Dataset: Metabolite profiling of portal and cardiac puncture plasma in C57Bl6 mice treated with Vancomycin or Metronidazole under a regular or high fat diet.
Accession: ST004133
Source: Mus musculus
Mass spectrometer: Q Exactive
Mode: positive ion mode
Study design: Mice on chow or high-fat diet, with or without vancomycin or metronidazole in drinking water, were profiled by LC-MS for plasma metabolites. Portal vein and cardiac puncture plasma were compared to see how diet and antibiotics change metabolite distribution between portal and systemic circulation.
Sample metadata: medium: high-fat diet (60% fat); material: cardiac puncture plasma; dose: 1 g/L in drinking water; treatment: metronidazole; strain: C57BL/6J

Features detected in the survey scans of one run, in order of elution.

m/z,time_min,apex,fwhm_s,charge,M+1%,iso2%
263.072,5.22,1.9e5,2,-,-,-
257.072,5.23,1.3e6,2,1,9,-
280.148,5.23,7.5e5,6,1,13,-
544.384,5.23,3.7e5,8,2,58,-
103.050,5.23,2.0e5,8,-,-,-
130.060,5.23,5.1e5,25,-,-,-
141.958,5.24,3.5e6,22,-,-,-
80.020,5.24,1.7e6,2,-,-,-
80.020,5.25,1.7e6,5,-,-,-
238.092,5.25,3.0e5,6,-,-,-
114.091,5.25,2.1e5,53,-,-,-
505.386,5.26,2.1e5,4,-,-,-
733.511,5.26,2.1e5,5,-,-,-
402.267,5.26,2.0e5,4,-,-,-
515.363,5.26,1.9e5,7,2,65,-
624.437,5.27,4.6e5,8,2,68,-
89.506,5.27,2.1e5,14,-,-,-
167.073,5.28,2.5e5,6,-,-,-
173.077,5.30,3.2e5,19,-,-,-
257.111,5.30,2.8e5,5,1,11,-
140.999,5.31,3.9e5,69,-,-,-
595.417,5.31,3.5e5,8,1,35,-
704.992,5.31,2.1e5,6,2,58,-
240.179,5.31,3.2e5,58,-,-,-
342.137,5.31,2.1e5,1,-,-,-
550.625,5.32,1.2e6,4,1,44,11
704.490,5.32,3.4e5,6,1,35,-
595.919,5.33,2.7e5,6,-,-,-
675.470,5.33,3.5e5,7,1,38,-
233.061,5.33,2.3e5,7,-,-,-
522.594,5.34,2.7e5,4,1,44,-
566.396,5.35,2.9e5,7,-,-,-
675.972,5.36,2.2e5,8,-,-,-
79.019,5.36,9.0e5,5,-,-,-
79.026,5.38,2.1e5,2,-,-,-
80.024,5.38,3.1e6,6,-,-,-
190.049,5.38,3.5e5,3,-,-,-
342.137,5.38,2.6e5,3,-,-,-
284.097,5.38,2.3e5,5,-,-,-
110.019,5.39,1.6e6,6,-,-,-
